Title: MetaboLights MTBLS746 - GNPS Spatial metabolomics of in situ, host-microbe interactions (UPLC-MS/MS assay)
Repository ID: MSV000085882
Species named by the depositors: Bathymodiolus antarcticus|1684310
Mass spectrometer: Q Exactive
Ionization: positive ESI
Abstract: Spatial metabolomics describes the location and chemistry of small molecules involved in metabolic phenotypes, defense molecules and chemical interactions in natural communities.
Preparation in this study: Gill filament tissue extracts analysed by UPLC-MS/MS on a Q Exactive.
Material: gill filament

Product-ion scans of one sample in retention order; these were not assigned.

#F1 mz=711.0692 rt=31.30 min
dominant (70-100%) at m/z 177.0433.
major (30-70%) at m/z 179.0404, 283.0499, 285.0468, 338.0498.
minor (10-30%) at m/z 88.0641, 287.0439, 336.0517, 340.0464.
trace (0-10%) at m/z 64.9091, 164.0714, 230.0472, 232.0429, 281.2255, 389.0562, 444.0573.

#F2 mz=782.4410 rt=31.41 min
dominant (70-100%) at m/z 256.8204.
major (30-70%) at m/z 80.9483, 196.8653, 198.8622, 254.8235, 258.8175, 314.7788.
minor (10-30%) at m/z 82.9454, 312.7819, 316.7754, 372.7379, 374.7347, 430.6963, 432.6937.
trace (0-10%) at m/z 57.0706, 71.0861, 95.0860, 109.1014, 138.9062, 140.9032, 184.0735, 200.8591, 260.8145, 370.7401, 376.7317, 434.6898, 490.6522, 537.4874.

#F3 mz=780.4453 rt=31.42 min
dominant (70-100%) at m/z 80.9483, 254.8234, 256.8205.
major (30-70%) at m/z 196.8650, 314.7791, 372.7365.
minor (10-30%) at m/z 82.9455, 198.8617, 258.8177, 312.7823, 370.7407, 374.7350, 430.6963.
trace (0-10%) at m/z 62.0340, 138.9065, 139.9346, 140.9028, 200.8588, 229.9503, 281.8607, 316.7760, 417.2081, 428.7000, 432.6940, 473.1848, 666.5190.

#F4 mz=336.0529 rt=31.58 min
dominant (70-100%) at m/z 96.8935.
major (30-70%) at m/z 53.9019, 68.0117, 77.0982, 81.0705, 95.0859, 97.1015, 105.9064, 131.9498, 149.1323, 177.0434, 223.2028, 319.2975.

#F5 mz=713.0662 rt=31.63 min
dominant (70-100%) at m/z 177.0434, 179.0404.
major (30-70%) at m/z 283.0496, 285.0467, 338.0497, 340.0466.
minor (10-30%) at m/z 66.9290, 66.9311, 88.0641, 181.0374, 287.0440, 336.0529, 342.0442, 444.0554.
trace (0-10%) at m/z 57.0707, 71.0376, 73.0348, 80.9485, 95.0862, 157.1221, 172.2120, 232.0436, 289.0401, 391.0532, 414.8191, 422.8512, 439.3786, 520.1084.

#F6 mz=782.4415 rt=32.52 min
dominant (70-100%) at m/z 80.9484, 256.8205.
major (30-70%) at m/z 196.8650, 198.8621, 254.8236, 258.8177, 372.7376.
minor (10-30%) at m/z 82.9455, 184.0731, 312.7818, 314.7786, 316.7759, 370.7405, 374.7350, 430.6953, 432.6937.
trace (0-10%) at m/z 71.0861, 95.0860, 109.1015, 138.9063, 140.9037, 200.8593, 260.8149, 376.7316, 454.9744, 509.4553, 523.4724, 537.4862.

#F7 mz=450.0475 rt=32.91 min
dominant (70-100%) at m/z 57.0706, 81.0704, 179.0404.
major (30-70%) at m/z 95.0860, 118.8497, 212.9464, 360.7707, 377.0521.

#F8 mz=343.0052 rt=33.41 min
dominant (70-100%) at m/z 240.2320.
minor (10-30%) at m/z 75.9931, 93.0194.
trace (0-10%) at m/z 57.0708, 61.9047, 71.0864, 77.9901, 86.9316, 91.0580, 95.0860, 96.8939, 98.9846, 111.0443, 113.9105, 115.0393, 145.0867, 158.0728, 181.9986, 305.2690.

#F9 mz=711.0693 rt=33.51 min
dominant (70-100%) at m/z 177.0434, 179.0404.
major (30-70%) at m/z 283.0495, 285.0470, 336.0530, 338.0500.
minor (10-30%) at m/z 71.0376, 88.0641, 287.0438, 340.0470.
trace (0-10%) at m/z 73.0349, 90.9241, 95.9485, 111.1171, 136.0066, 328.7654, 332.3342, 391.0527.

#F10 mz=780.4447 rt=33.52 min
dominant (70-100%) at m/z 80.9484, 254.8234, 256.8205.
major (30-70%) at m/z 196.8652, 198.8620, 314.7790, 372.7373.
minor (10-30%) at m/z 82.9453, 138.9061, 258.8177, 312.7818, 370.7411, 374.7337, 430.6952, 432.6934.
trace (0-10%) at m/z 236.7459, 261.0681, 316.7757, 402.9328, 428.6980, 442.4114, 488.6549, 532.4883, 606.7171, 664.5254, 689.3530, 728.3306, 765.5206.

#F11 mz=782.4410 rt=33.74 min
dominant (70-100%) at m/z 80.9484, 256.8205.
major (30-70%) at m/z 196.8649, 198.8622, 254.8235, 258.8176, 314.7791, 372.7377.
minor (10-30%) at m/z 82.9455, 184.0733, 312.7823, 316.7761, 374.7347, 430.6970, 432.6926.
trace (0-10%) at m/z 57.0706, 77.1024, 83.0861, 95.0859, 109.1016, 138.9063, 140.9034, 177.9314, 200.8593, 370.7409, 434.6898, 509.4580, 537.4885.

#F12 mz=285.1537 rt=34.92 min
dominant (70-100%) at m/z 116.9664, 159.0131.
major (30-70%) at m/z 199.0444, 241.0910.
minor (10-30%) at m/z 156.9975, 201.0599, 243.1067.
trace (0-10%) at m/z 63.0003, 98.9556, 98.9845, 124.9998, 142.9817, 160.9764, 185.0287, 197.0287.

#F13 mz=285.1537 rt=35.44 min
dominant (70-100%) at m/z 116.9664, 159.0132.
major (30-70%) at m/z 241.0912.
minor (10-30%) at m/z 156.9975, 199.0444, 201.0600, 243.1067.
trace (0-10%) at m/z 63.0003, 142.9816, 185.0290, 197.0288, 268.9784.

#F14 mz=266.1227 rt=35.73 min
dominant (70-100%) at m/z 199.0442, 241.0909.
major (30-70%) at m/z 156.9975.
minor (10-30%) at m/z 142.9818, 185.0286, 197.0287, 243.1069.
trace (0-10%) at m/z 67.9105, 116.9664, 159.0131, 201.0598.

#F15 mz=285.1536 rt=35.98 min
dominant (70-100%) at m/z 116.9664.
major (30-70%) at m/z 159.0130, 199.0443, 241.0911.
minor (10-30%) at m/z 66.9045, 156.9976, 201.0601, 243.1067.
trace (0-10%) at m/z 63.0002, 98.9845, 142.9818, 160.9761, 185.0284, 197.0283.
